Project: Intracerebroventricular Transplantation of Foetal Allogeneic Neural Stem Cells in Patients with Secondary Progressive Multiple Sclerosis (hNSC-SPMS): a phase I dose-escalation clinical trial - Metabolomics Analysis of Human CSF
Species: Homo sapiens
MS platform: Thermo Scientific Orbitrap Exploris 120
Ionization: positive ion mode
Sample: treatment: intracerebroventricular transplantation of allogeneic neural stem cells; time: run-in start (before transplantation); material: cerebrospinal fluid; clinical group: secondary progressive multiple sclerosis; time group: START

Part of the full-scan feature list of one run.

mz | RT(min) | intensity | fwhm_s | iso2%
222.8678 | 0.67 | 1.2e6 | 1 | -
614.6016 | 0.67 | 1.1e6 | 1 | -
618.5958 | 0.67 | 1.0e6 | 1 | -
570.6658 | 0.67 | 9.4e5 | 1 | -
256.8207 | 0.67 | 1.2e7 | 2 | -
254.8237 | 0.67 | 9.6e6 | 2 | -
314.7794 | 0.67 | 6.3e6 | 1 | -
258.8178 | 0.67 | 5.5e6 | 2 | -
196.8651 | 0.67 | 5.3e6 | 2 | -
198.8621 | 0.67 | 5.2e6 | 2 | -
374.7350 | 0.67 | 4.5e6 | 2 | -
430.6966 | 0.67 | 4.3e6 | 2 | -
432.6937 | 0.67 | 4.2e6 | 2 | -
316.7764 | 0.67 | 4.1e6 | 1 | -
138.9065 | 0.67 | 4.1e6 | 2 | -
312.7823 | 0.67 | 3.8e6 | 1 | -
370.7409 | 0.67 | 2.9e6 | 2 | -
96.9220 | 0.67 | 2.7e6 | 1 | -
488.6554 | 0.67 | 2.6e6 | 1 | -
490.6525 | 0.67 | 2.6e6 | 2 | -
428.6995 | 0.67 | 1.9e6 | 2 | -
548.6111 | 0.67 | 1.8e6 | 2 | -
200.8592 | 0.67 | 1.8e6 | 2 | -
492.6495 | 0.67 | 1.7e6 | 2 | -
502.6784 | 0.67 | 1.4e6 | 1 | -
546.6141 | 0.67 | 1.3e6 | 2 | -
260.8148 | 0.67 | 1.3e6 | 2 | -
608.5669 | 0.67 | 1.2e6 | 1 | -
318.7735 | 0.67 | 1.2e6 | 1 | -
169.0583 | 0.68 | 6.1e6 | 2 | -
191.0402 | 0.68 | 5.6e6 | 2 | -
372.7380 | 0.68 | 5.3e6 | 2 | -
219.0264 | 0.68 | 3.9e6 | 1 | -
225.0345 | 0.68 | 2.0e6 | 1 | -
434.6907 | 0.68 | 2.0e6 | 2 | -
376.7320 | 0.68 | 1.9e6 | 2 | -
550.6082 | 0.68 | 1.3e6 | 2 | -
248.9989 | 0.68 | 1.2e6 | 2 | -
606.5699 | 0.68 | 1.2e6 | 2 | -
782.4427 | 0.68 | 1.0e6 | 2 | -
306.9575 | 0.68 | 9.7e5 | 2 | -
780.4457 | 0.68 | 9.5e5 | 1 | -
203.0525 | 0.68 | 8.8e7 | 1 | 1
104.1071 | 0.68 | 2.1e7 | 1 | -
147.0764 | 0.68 | 1.5e7 | 1 | -
205.0681 | 0.68 | 6.4e6 | 1 | -
383.1159 | 0.68 | 5.9e6 | 1 | -
318.9698 | 0.68 | 4.6e6 | 1 | 61
494.8428 | 0.68 | 4.0e6 | 1 | 71
175.0576 | 0.68 | 3.9e6 | 1 | -
492.8458 | 0.68 | 2.7e6 | 1 | -
140.0682 | 0.68 | 1.7e6 | 1 | -
670.7160 | 0.68 | 1.2e6 | 1 | -
552.8016 | 0.68 | 1.1e6 | 1 | -
610.7602 | 0.68 | 1.1e6 | 1 | -
188.1393 | 0.68 | 1.1e6 | 1 | -
612.7572 | 0.68 | 1.0e6 | 1 | -
120.0656 | 0.68 | 1.0e6 | 1 | -
668.7188 | 0.68 | 9.9e5 | 1 | -
784.4396 | 0.68 | 9.5e5 | 1 | -
162.1124 | 0.69 | 4.1e7 | 1 | -
376.9284 | 0.69 | 3.7e6 | 1 | 95
380.9225 | 0.69 | 1.1e6 | 2 | -
261.0112 | 0.69 | 1.0e6 | 1 | -
114.0663 | 0.69 | 3.7e7 | 1 | 2
132.0768 | 0.69 | 2.5e7 | 1 | 1
227.1250 | 0.69 | 1.8e7 | 1 | -
74.0601 | 0.69 | 1.4e7 | 1 | -
136.0482 | 0.69 | 7.2e6 | 2 | -
181.0083 | 0.69 | 3.5e6 | 1 | -
238.9669 | 0.69 | 1.0e6 | 1 | -
121.0721 | 0.70 | 8.2e6 | 1 | -
154.0587 | 0.70 | 2.1e6 | 1 | -
249.1070 | 0.70 | 1.5e6 | 1 | -
198.0873 | 0.70 | 2.9e6 | 1 | -
215.0161 | 0.71 | 3.8e7 | 1 | -
204.1229 | 0.71 | 3.3e7 | 1 | -
236.9981 | 0.71 | 2.0e7 | 1 | -
118.0864 | 0.71 | 1.0e7 | 1 | 5
132.1019 | 0.71 | 9.2e6 | 1 | -
144.1019 | 0.71 | 8.8e6 | 1 | -
247.0424 | 0.71 | 4.6e6 | 1 | -
229.1546 | 0.71 | 4.5e6 | 1 | -
182.0811 | 0.71 | 4.4e6 | 1 | -
130.0500 | 0.71 | 4.0e6 | 1 | -
261.0580 | 0.71 | 3.9e6 | 1 | -
241.1546 | 0.71 | 3.6e6 | 1 | -
160.1332 | 0.71 | 3.5e6 | 1 | -
169.0356 | 0.71 | 3.2e6 | 1 | -
221.0032 | 0.71 | 2.8e6 | 1 | -
183.0739 | 0.71 | 2.0e6 | 1 | -
327.0798 | 0.71 | 2.0e6 | 1 | -
262.1285 | 0.71 | 1.7e6 | 1 | -
150.0583 | 0.71 | 1.4e6 | 1 | -
282.1196 | 0.71 | 1.3e6 | 1 | -
173.0420 | 0.71 | 1.3e6 | 1 | -
218.1386 | 0.71 | 1.3e6 | 1 | -
305.0979 | 0.71 | 1.2e6 | 1 | -
86.0965 | 0.71 | 1.0e6 | 1 | -
173.0784 | 0.71 | 3.0e6 | 1 | -
159.0277 | 0.71 | 1.5e6 | 1 | -
166.0862 | 0.71 | 3.5e6 | 2 | -
181.0528 | 0.71 | 1.8e6 | 2 | -
217.1046 | 0.72 | 7.2e6 | 2 | 1
195.1227 | 0.72 | 9.9e5 | 2 | -
261.1308 | 0.74 | 1.5e6 | 3 | -
172.9770 | 0.88 | 1.8e6 | 5 | -
173.0420 | 0.89 | 9.9e5 | 2 | -
169.0356 | 0.90 | 2.0e6 | 1 | -
150.0584 | 0.90 | 1.7e6 | 1 | -
215.0161 | 0.91 | 4.1e7 | 1 | 1
437.9729 | 0.91 | 2.4e6 | 1 | -
210.0609 | 0.91 | 2.2e6 | 1 | -
137.0459 | 0.91 | 1.9e6 | 1 | -
335.9775 | 0.91 | 1.2e6 | 1 | -
129.0184 | 0.91 | 1.1e6 | 1 | -
287.9801 | 0.91 | 1.1e6 | 1 | 52
371.1013 | 0.91 | 1.9e6 | 67 | -
331.2844 | 0.91 | 1.6e6 | 66 | 2
242.9825 | 0.91 | 1.4e6 | 2 | -
153.0407 | 0.91 | 1.1e6 | 1 | -
182.0811 | 0.92 | 7.0e6 | 2 | -
130.0500 | 0.92 | 3.0e6 | 2 | -
165.0546 | 0.92 | 1.3e6 | 1 | -
177.1022 | 0.92 | 1.1e6 | 1 | -
181.0529 | 0.94 | 1.5e6 | 4 | 4
172.9770 | 0.96 | 2.0e6 | 8 | -
463.1308 | 0.99 | 9.8e5 | 62 | -
132.1020 | 1.00 | 6.3e6 | 8 | -
403.2327 | 1.11 | 3.9e6 | 68 | -
99.5124 | 1.12 | 1.9e6 | 61 | -
232.9801 | 1.13 | 1.3e6 | 7 | -
166.0862 | 1.45 | 5.7e6 | 14 | -
158.9613 | 1.71 | 3.8e6 | 44 | 1
186.9562 | 1.72 | 1.4e6 | 38 | -
217.1046 | 1.73 | 3.3e6 | 2 | -
195.1227 | 1.73 | 1.1e6 | 2 | -
384.1151 | 1.74 | 2.2e6 | 1 | -
181.0720 | 1.75 | 3.1e6 | 1 | -
261.1308 | 1.77 | 2.1e7 | 1 | 1
239.1489 | 1.77 | 1.3e7 | 1 | -
185.1284 | 1.77 | 2.9e6 | 1 | -
207.1104 | 1.77 | 2.8e6 | 1 | -
256.1755 | 1.77 | 2.4e6 | 1 | -
284.2068 | 1.77 | 1.0e6 | 1 | -
205.0971 | 1.78 | 1.7e7 | 1 | -
188.0706 | 1.78 | 1.4e7 | 1 | -
305.1571 | 1.79 | 1.2e7 | 1 | -
283.1751 | 1.79 | 6.7e6 | 1 | -
300.2017 | 1.79 | 6.6e6 | 1 | -
181.0720 | 1.79 | 3.4e6 | 1 | -
95.0605 | 1.79 | 3.3e6 | 2 | -
349.1833 | 1.80 | 4.4e6 | 1 | -
344.2280 | 1.80 | 4.4e6 | 1 | -
327.2014 | 1.80 | 2.3e6 | 1 | -
231.1203 | 1.80 | 2.2e6 | 1 | -
388.2542 | 1.80 | 1.9e6 | 1 | -
393.2096 | 1.80 | 1.6e6 | 1 | -
130.1591 | 1.80 | 1.2e6 | 2 | -
209.1384 | 1.80 | 9.6e5 | 1 | -
241.2036 | 1.83 | 1.1e6 | 1 | -
195.0877 | 1.83 | 2.2e6 | 1 | -
229.1047 | 1.83 | 1.7e6 | 1 | -
197.1285 | 1.83 | 1.5e6 | 1 | -
180.0996 | 1.84 | 2.1e6 | 1 | -
215.1254 | 1.84 | 1.8e6 | 1 | -
333.1522 | 1.84 | 1.0e6 | 1 | -
202.0475 | 1.84 | 3.5e6 | 1 | -
163.0390 | 1.84 | 2.0e6 | 1 | -
245.1360 | 1.84 | 1.2e6 | 1 | -
180.1018 | 1.84 | 1.1e6 | 1 | -
273.1309 | 1.85 | 2.9e6 | 1 | -
289.1622 | 1.85 | 9.5e5 | 2 | -
312.2017 | 1.86 | 1.5e6 | 1 | -
356.2280 | 1.87 | 1.1e6 | 1 | -
171.0992 | 1.88 | 3.0e6 | 1 | -
98.5122 | 1.88 | 4.2e6 | 24 | -
194.1151 | 1.89 | 3.0e7 | 1 | -
172.1332 | 1.89 | 1.9e7 | 1 | -
111.0204 | 1.89 | 2.2e6 | 18 | -
155.1067 | 1.89 | 1.8e6 | 1 | -
173.1172 | 1.89 | 1.4e6 | 1 | -
239.0890 | 1.89 | 1.3e6 | 1 | -
113.9639 | 1.89 | 9.5e5 | 14 | -
273.1673 | 1.90 | 4.7e6 | 1 | -
251.1853 | 1.90 | 1.2e6 | 1 | -
283.1153 | 1.91 | 1.1e6 | 1 | -
208.1308 | 1.91 | 1.0e6 | 1 | -
274.1050 | 1.92 | 2.0e6 | 1 | -
252.1231 | 1.92 | 1.5e6 | 1 | -
182.9851 | 1.93 | 2.0e6 | 1 | 13
167.0554 | 1.94 | 6.1e6 | 1 | 7
149.0449 | 1.94 | 4.8e6 | 1 | 7
190.0714 | 1.94 | 3.2e6 | 1 | 7
208.1308 | 1.94 | 2.6e6 | 1 | -
331.2092 | 1.94 | 2.1e6 | 1 | -
186.1488 | 1.94 | 1.5e6 | 1 | -
154.9902 | 1.94 | 1.1e6 | 15 | -
163.1329 | 1.95 | 1.3e6 | 1 | -
185.1148 | 1.96 | 7.3e6 | 1 | -
257.1360 | 1.96 | 1.7e6 | 1 | -
220.1308 | 1.96 | 1.5e6 | 1 | -
239.0890 | 1.96 | 1.1e6 | 1 | -
212.1645 | 1.96 | 1.0e6 | 1 | -
110.0202 | 1.96 | 6.3e6 | 15 | -
229.1410 | 1.97 | 2.4e6 | 1 | -
279.2043 | 1.97 | 1.0e6 | 1 | -
89.5069 | 1.97 | 2.8e6 | 19 | -
264.1570 | 1.97 | 1.4e6 | 1 | -
114.0735 | 1.98 | 1.3e7 | 2 | 3
425.2148 | 1.98 | 1.4e6 | 21 | -
233.0784 | 1.98 | 1.4e7 | 1 | -
274.2741 | 1.98 | 3.3e6 | 1 | -
149.0597 | 1.98 | 1.2e6 | 1 | -
301.2850 | 1.98 | 1.0e6 | 1 | -
216.1958 | 1.99 | 2.9e6 | 1 | -
238.1778 | 1.99 | 1.6e6 | 1 | -
222.1465 | 2.00 | 1.0e7 | 1 | -
200.1645 | 2.00 | 6.0e6 | 1 | -
144.9822 | 2.00 | 5.9e6 | 15 | -
146.9804 | 2.00 | 3.0e6 | 15 | -
226.1802 | 2.00 | 6.2e6 | 1 | -
244.1907 | 2.00 | 5.7e6 | 1 | -
266.1727 | 2.00 | 3.7e6 | 1 | -
387.2742 | 2.01 | 9.6e5 | 2 | -
427.2667 | 2.01 | 4.7e6 | 2 | 3
234.1465 | 2.01 | 1.7e6 | 1 | -
315.1779 | 2.02 | 2.4e6 | 1 | -
178.0993 | 2.02 | 2.4e6 | 1 | 35
778.2311 | 2.03 | 1.7e6 | 8 | -
230.2479 | 2.03 | 2.1e6 | 1 | -
213.1098 | 2.04 | 4.3e6 | 2 | -
230.2115 | 2.04 | 1.7e6 | 1 | -
343.2956 | 2.05 | 1.0e6 | 1 | -
236.1621 | 2.05 | 8.2e6 | 2 | -
214.1801 | 2.05 | 5.9e6 | 2 | -
776.2329 | 2.06 | 3.2e6 | 7 | -
295.2268 | 2.06 | 1.8e6 | 2 | -
144.1383 | 2.06 | 1.6e6 | 1 | -
227.1642 | 2.06 | 1.0e6 | 1 | -
353.2300 | 2.07 | 4.5e6 | 1 | 2
331.2480 | 2.07 | 3.9e6 | 1 | -
299.1102 | 2.07 | 8.7e6 | 1 | -
427.2667 | 2.07 | 4.5e6 | 1 | -
277.1282 | 2.07 | 1.4e6 | 1 | -
405.2848 | 2.07 | 9.5e5 | 1 | -
339.0543 | 2.07 | 9.9e5 | 2 | -
782.1888 | 2.08 | 2.4e6 | 10 | 35
261.1097 | 2.10 | 1.5e7 | 1 | 1
781.1882 | 2.10 | 3.6e6 | 10 | -
163.0754 | 2.10 | 1.1e6 | 1 | -
228.1957 | 2.11 | 5.6e7 | 1 | 1
250.1777 | 2.11 | 4.9e7 | 1 | 1
211.1693 | 2.11 | 1.8e6 | 1 | -
193.1587 | 2.11 | 1.7e6 | 1 | -
175.1481 | 2.11 | 1.2e6 | 1 | -
213.1461 | 2.11 | 3.9e6 | 1 | -
226.9514 | 2.12 | 1.1e7 | 1 | 1
90.9768 | 2.12 | 1.0e7 | 1 | -
182.9851 | 2.12 | 4.3e6 | 1 | -
158.9640 | 2.12 | 4.2e6 | 1 | -
262.1777 | 2.12 | 3.4e6 | 1 | -
216.9227 | 2.12 | 1.5e6 | 1 | -
240.1958 | 2.12 | 1.2e6 | 1 | -
135.0029 | 2.12 | 1.2e6 | 1 | -
294.9389 | 2.12 | 1.1e6 | 1 | -
285.1672 | 2.12 | 1.0e6 | 1 | -
80.9479 | 2.12 | 9.7e5 | 1 | -
223.0636 | 2.12 | 8.4e7 | 1 | 11
224.0633 | 2.12 | 1.0e7 | 1 | 8
362.9264 | 2.12 | 1.7e6 | 1 | -
248.0589 | 2.12 | 1.7e6 | 1 | -
264.0902 | 2.12 | 1.7e6 | 1 | -
141.9586 | 2.12 | 1.6e6 | 1 | -
445.1201 | 2.12 | 1.2e6 | 1 | 24
430.9138 | 2.12 | 1.2e6 | 1 | -
227.1253 | 2.13 | 5.4e6 | 1 | -
353.2299 | 2.14 | 6.3e6 | 1 | 1
331.2480 | 2.14 | 3.2e6 | 1 | -
279.0934 | 2.14 | 1.4e6 | 1 | -
391.1939 | 2.14 | 1.4e6 | 1 | -
261.1938 | 2.14 | 1.2e6 | 1 | -
295.2268 | 2.14 | 1.1e6 | 1 | -
304.2999 | 2.14 | 9.9e5 | 2 | -
192.1383 | 2.15 | 4.1e6 | 1 | -
437.1936 | 2.15 | 2.9e6 | 1 | -
776.2328 | 2.16 | 1.9e6 | 3 | 50
225.1485 | 2.16 | 1.5e6 | 1 | -
929.2259 | 2.16 | 9.7e5 | 6 | 75
299.1829 | 2.16 | 1.2e6 | 1 | -
397.1809 | 2.17 | 7.4e6 | 1 | -
110.0202 | 2.17 | 4.9e6 | 8 | -
90.9768 | 2.17 | 2.5e6 | 1 | -
98.5122 | 2.17 | 2.3e6 | 8 | -
438.2072 | 2.17 | 2.0e6 | 1 | -
89.5069 | 2.17 | 1.6e6 | 4 | -
327.0082 | 2.17 | 1.1e6 | 1 | -
329.0053 | 2.17 | 1.1e6 | 1 | -
375.1988 | 2.17 | 1.8e7 | 1 | 4
158.1540 | 2.18 | 4.9e6 | 1 | -
276.1934 | 2.18 | 1.4e6 | 1 | -
254.2115 | 2.18 | 1.6e6 | 1 | -
415.2115 | 2.19 | 8.6e7 | 1 | 4
437.1934 | 2.19 | 7.3e7 | 2 | 4
432.2382 | 2.19 | 3.7e7 | 1 | 4
851.3980 | 2.19 | 2.2e7 | 1 | 17
846.4427 | 2.19 | 8.2e6 | 1 | 14
531.2745 | 2.19 | 7.1e6 | 1 | -
460.2696 | 2.19 | 4.0e6 | 2 | 5
281.1384 | 2.19 | 2.5e6 | 1 | -
458.2539 | 2.19 | 1.7e6 | 1 | -
397.2011 | 2.19 | 1.2e6 | 1 | -
255.5823 | 2.19 | 1.0e6 | 1 | -
119.0844 | 2.19 | 1.0e6 | 1 | -
355.0700 | 2.19 | 2.8e6 | 2 | -
413.0732 | 2.19 | 2.1e6 | 2 | 16
373.0806 | 2.19 | 9.7e5 | 1 | -
271.1880 | 2.20 | 2.9e6 | 1 | -
505.1812 | 2.20 | 1.5e6 | 2 | -
453.1676 | 2.20 | 1.3e6 | 2 | -
924.2706 | 2.20 | 1.0e6 | 4 | 66
116.0528 | 2.20 | 9.5e5 | 1 | -
172.1696 | 2.21 | 6.2e6 | 1 | -
929.2259 | 2.21 | 1.2e6 | 5 | 69
781.1884 | 2.21 | 1.1e6 | 4 | 47
278.2091 | 2.24 | 1.1e6 | 1 | -
223.0637 | 2.26 | 5.1e6 | 1 | 10
297.0825 | 2.26 | 4.6e6 | 1 | 13
182.9851 | 2.26 | 2.5e6 | 2 | 11
90.9768 | 2.26 | 2.3e6 | 1 | -
329.2299 | 2.26 | 1.3e6 | 1 | -
337.1047 | 2.26 | 1.1e6 | 1 | -
288.2534 | 2.26 | 1.1e6 | 1 | -
234.1619 | 2.26 | 1.1e6 | 1 | 31
236.1104 | 2.27 | 2.4e6 | 1 | -
337.0751 | 2.27 | 1.3e6 | 2 | -
209.1536 | 2.27 | 2.5e6 | 1 | -
158.9641 | 2.29 | 1.5e6 | 1 | -
563.0902 | 2.29 | 1.8e6 | 1 | 26
447.0994 | 2.30 | 3.0e6 | 1 | 22
465.1100 | 2.30 | 1.4e6 | 1 | 21
429.0888 | 2.30 | 1.3e6 | 1 | 18
487.0920 | 2.30 | 9.9e6 | 1 | 24
482.1367 | 2.31 | 2.0e6 | 1 | 21
291.1955 | 2.31 | 1.3e6 | 1 | -
487.0920 | 2.34 | 4.2e6 | 1 | 21
447.0994 | 2.34 | 1.8e6 | 1 | 22
633.1506 | 2.34 | 1.3e6 | 2 | 33
628.1952 | 2.34 | 9.8e5 | 2 | 32
688.1619 | 2.34 | 1.5e6 | 3 | 41
419.1830 | 2.35 | 3.2e6 | 1 | 4
414.2276 | 2.35 | 1.7e6 | 1 | -
693.1174 | 2.35 | 1.8e6 | 3 | 40
299.2193 | 2.37 | 3.6e6 | 1 | -
146.9804 | 2.37 | 1.4e6 | 6 | -
267.1720 | 2.37 | 1.1e6 | 2 | -
289.1540 | 2.37 | 1.0e6 | 2 | -
255.1931 | 2.38 | 1.3e6 | 1 | -
200.2009 | 2.39 | 2.4e6 | 1 | -
397.2925 | 2.39 | 2.0e6 | 1 | 3
318.2404 | 2.39 | 1.7e6 | 2 | 2
411.0937 | 2.40 | 3.7e7 | 1 | 19
226.9515 | 2.40 | 6.4e6 | 2 | 1
371.1013 | 2.40 | 5.9e6 | 1 | 18
389.1119 | 2.40 | 5.5e6 | 1 | 16
297.0825 | 2.40 | 3.1e6 | 1 | 12
479.0814 | 2.40 | 2.4e6 | 1 | 16
365.1360 | 2.40 | 1.4e6 | 1 | -
362.9264 | 2.40 | 1.2e6 | 6 | 3
81.0448 | 2.41 | 1.9e6 | 17 | -
395.2768 | 2.41 | 1.2e7 | 1 | 3
355.2844 | 2.41 | 1.3e6 | 1 | -
383.2041 | 2.41 | 1.1e6 | 1 | -
421.2327 | 2.42 | 2.1e6 | 1 | -
399.2507 | 2.42 | 1.3e6 | 1 | -
563.0905 | 2.43 | 1.7e6 | 1 | 26
561.1109 | 2.43 | 7.9e6 | 2 | 26
539.1290 | 2.43 | 1.5e6 | 1 | 28
637.1091 | 2.43 | 1.2e6 | 1 | 34
83.0605 | 2.43 | 9.5e5 | 2 | -
702.2143 | 2.45 | 8.5e7 | 4 | -
704.2127 | 2.45 | 4.0e7 | 4 | -
706.2098 | 2.45 | 6.5e6 | 4 | -
730.1520 | 2.45 | 1.4e6 | 4 | -
732.2430 | 2.45 | 1.3e6 | 5 | -
731.1486 | 2.45 | 1.1e6 | 4 | -
685.1874 | 2.46 | 1.4e6 | 3 | -
463.1308 | 2.46 | 1.0e6 | 3 | -
355.0700 | 2.46 | 1.6e6 | 3 | 23
707.1692 | 2.47 | 2.8e8 | 3 | 51
667.1771 | 2.47 | 2.2e7 | 2 | 40
705.2122 | 2.47 | 1.7e7 | 4 | -
445.1203 | 2.47 | 7.0e6 | 3 | 21
371.1013 | 2.47 | 4.0e6 | 3 | 16
730.2456 | 2.47 | 2.7e6 | 4 | -
729.1513 | 2.47 | 2.4e6 | 4 | -
297.0825 | 2.47 | 2.3e6 | 3 | 15
429.0888 | 2.47 | 2.2e6 | 3 | 21
651.1457 | 2.47 | 2.2e6 | 2 | 42
775.1568 | 2.47 | 2.1e6 | 4 | 44
